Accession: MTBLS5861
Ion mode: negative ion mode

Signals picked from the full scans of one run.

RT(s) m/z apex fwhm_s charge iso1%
840 908.681 1.4e4 12 - -
840 639.614 1.1e4 32 - -
842 1080.827 1.8e5 10 1 68
842 1033.766 1.6e5 9 1 68
842 944.738 1.5e5 9 1 76
842 618.586 1.5e5 90 1 45
842 1151.818 9.7e4 9 1 79
842 890.725 7.9e4 9 1 55
842 862.659 7.5e4 15 1 52
842 636.596 6.9e4 75 - -
842 221.067 6.7e4 51 - -
842 588.575 5.5e4 52 1 45
842 729.549 5.3e4 45 1 55
842 873.648 5.3e4 17 1 39
842 844.685 5.2e4 9 - -
842 1152.876 5.0e4 9 1 74
842 702.520 3.8e4 56 - -
842 602.591 3.7e4 56 1 45
842 1032.806 2.9e4 9 - -
842 1008.806 2.6e4 9 - -
842 600.612 2.6e4 46 1 47
842 161.045 1.8e4 97 - -
842 729.599 1.5e4 37 - -
842 1155.741 1.4e4 7 - -
842 631.625 1.2e4 37 - -
844 927.719 1.2e5 9 1 69
844 867.698 1.1e5 9 - -
844 722.671 1.1e5 9 1 49
844 1114.859 7.6e4 9 1 72
844 393.375 7.1e4 9 1 41
844 1104.833 5.4e4 9 - -
844 715.569 5.3e4 47 1 45
844 1140.876 5.2e4 7 1 75
844 692.659 4.8e4 17 1 49
844 875.663 3.5e4 19 - -
844 894.659 2.8e4 10 - -
844 1106.840 2.7e4 14 1 58
844 324.255 2.6e4 34 - -
844 986.667 2.4e4 19 1 70
844 1168.865 2.3e4 12 - -
844 868.644 2.2e4 7 - -
844 728.561 1.9e4 44 - -
844 755.566 1.6e4 42 - -
844 352.287 1.3e4 15 - -
844 113.024 1.1e4 37 - -
844 159.030 1.0e4 29 - -
845 1075.777 1.6e5 10 1 70
845 1101.796 1.3e5 12 1 70
845 757.580 1.1e5 44 1 76
845 873.700 1.1e5 9 - -
845 940.779 9.8e4 9 1 64
845 1068.828 9.2e4 9 1 67
845 1016.810 7.5e4 10 1 61
845 987.769 7.4e4 10 - -
845 1013.785 5.9e4 10 - -
845 839.671 3.8e4 26 - -
845 876.674 3.6e4 10 1 73
845 783.595 3.3e4 46 - -
845 1166.839 2.2e4 12 - -
845 746.475 2.2e4 7 2 99
845 783.483 2.1e4 9 2 98
845 1085.799 2.1e4 12 - -
845 687.536 1.7e4 42 - -
845 689.551 1.6e4 39 - -
845 886.554 1.5e4 10 - -
845 746.580 1.3e4 37 - -
845 789.552 1.3e4 7 - -
845 846.629 1.2e4 26 - -
845 792.579 1.2e4 101 - -
847 858.699 1.8e5 9 - -
847 992.811 1.7e5 9 1 66
847 616.606 1.1e5 59 1 44
847 632.601 6.5e4 89 1 46
847 717.579 5.9e4 42 - -
847 634.654 4.2e4 7 - -
847 734.475 4.0e4 10 2 91
847 771.483 3.6e4 9 2 90
847 745.612 3.4e4 37 1 41
847 650.613 3.4e4 37 - -
847 713.553 3.3e4 47 - -
847 637.600 3.3e4 75 - -
847 741.584 3.3e4 44 - -
847 630.621 2.9e4 59 - -
847 1042.825 2.8e4 15 - -
847 984.773 2.7e4 9 - -
847 614.591 2.4e4 70 - -
847 1038.812 2.4e4 15 1 93
847 690.643 2.4e4 54 - -
847 1094.843 2.1e4 7 - -
847 323.099 2.0e4 49 - -
847 678.607 1.9e4 64 - -
847 685.521 1.7e4 44 - -
847 676.503 1.2e4 55 - -
847 660.632 1.2e4 27 - -
847 396.350 1.1e4 42 - -
849 884.717 1.8e5 9 - -
849 796.491 5.6e4 10 2 100
849 731.563 5.4e4 45 1 48
849 986.766 3.9e4 9 - -
849 272.078 3.8e4 74 - -
